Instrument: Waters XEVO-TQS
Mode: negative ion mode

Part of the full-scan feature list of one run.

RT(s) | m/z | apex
1171 | 213.238 | 4.9e6
1171 | 242.110 | 4.6e6
1174 | 157.159 | 8.5e6
1174 | 136.289 | 6.0e6
1174 | 199.283 | 5.6e6
1174 | 296.778 | 5.5e6
1174 | 212.982 | 5.4e6
1174 | 256.321 | 5.2e6
1174 | 284.296 | 4.9e6
1176 | 255.617 | 5.4e6
1176 | 309.837 | 5.4e6
1176 | 277.126 | 5.0e6
1176 | 138.017 | 4.8e6
1176 | 283.720 | 4.6e6
1179 | 241.086 | 9.3e6
1179 | 283.592 | 7.8e6
1179 | 157.287 | 7.1e6
1179 | 293.450 | 5.6e6
1179 | 138.081 | 5.4e6
1181 | 240.637 | 5.8e6
1181 | 283.784 | 5.5e6
1181 | 185.199 | 4.8e6
1184 | 338.707 | 8.3e6
1184 | 241.278 | 7.4e6
1184 | 297.355 | 4.9e6
1187 | 311.310 | 1.0e7
1187 | 256.065 | 6.3e6
1187 | 141.026 | 5.3e6
1189 | 297.227 | 6.0e6
1189 | 276.742 | 5.5e6
1189 | 141.154 | 5.4e6
1192 | 255.041 | 1.9e7
1192 | 310.349 | 5.2e6
1192 | 280.967 | 5.0e6
1192 | 280.839 | 5.0e6
1195 | 311.054 | 1.2e7
1195 | 310.221 | 5.3e6
1195 | 169.258 | 4.8e6
1197 | 156.903 | 9.1e6
1197 | 241.342 | 6.9e6
1197 | 296.907 | 6.0e6
1200 | 255.553 | 1.1e7
1200 | 137.761 | 4.7e6
1203 | 135.584 | 1.1e7
1203 | 185.071 | 5.4e6
1205 | 241.022 | 7.8e6
1205 | 158.823 | 6.0e6
1205 | 276.998 | 5.7e6
1205 | 143.203 | 5.1e6
1208 | 269.060 | 6.1e6
1213 | 324.624 | 9.0e6
1213 | 135.520 | 7.8e6
1213 | 62.344 | 5.3e6
1213 | 255.873 | 5.0e6
1213 | 256.129 | 5.0e6
1213 | 274.630 | 5.0e6
1216 | 325.136 | 1.5e7
1216 | 199.155 | 6.3e6
1216 | 256.001 | 5.5e6
1216 | 268.868 | 5.0e6
1216 | 200.883 | 4.7e6
1216 | 158.887 | 4.6e6
1218 | 325.393 | 1.1e7
1218 | 339.091 | 1.0e7
1218 | 116.570 | 6.3e6
1218 | 241.982 | 4.8e6
1218 | 325.649 | 4.8e6
1221 | 241.214 | 8.2e6
1221 | 242.238 | 5.9e6
1221 | 196.594 | 4.6e6
1224 | 170.795 | 7.0e6
1229 | 325.008 | 1.2e7
1229 | 143.267 | 5.4e6
1229 | 309.581 | 4.7e6
1232 | 266.500 | 5.7e6
1234 | 269.316 | 5.1e6
1234 | 309.645 | 5.0e6
1234 | 281.159 | 4.6e6
1237 | 265.283 | 4.9e6
1237 | 114.522 | 4.7e6
1239 | 310.285 | 5.9e6
1242 | 274.950 | 6.2e6
1242 | 268.932 | 5.7e6
1245 | 310.477 | 4.7e6
1250 | 242.110 | 4.7e6
1253 | 158.951 | 4.5e6
1258 | 269.252 | 4.6e6
1266 | 310.093 | 6.0e6
1266 | 141.218 | 4.8e6
1268 | 140.770 | 4.7e6
1274 | 311.566 | 5.1e6
1274 | 241.918 | 5.0e6
1279 | 256.321 | 4.7e6
1282 | 276.870 | 5.1e6
1284 | 238.973 | 5.0e6
1287 | 310.029 | 5.8e6
1300 | 276.998 | 5.2e6
1311 | 115.226 | 4.9e6
1316 | 311.694 | 5.5e6
1316 | 173.036 | 4.7e6
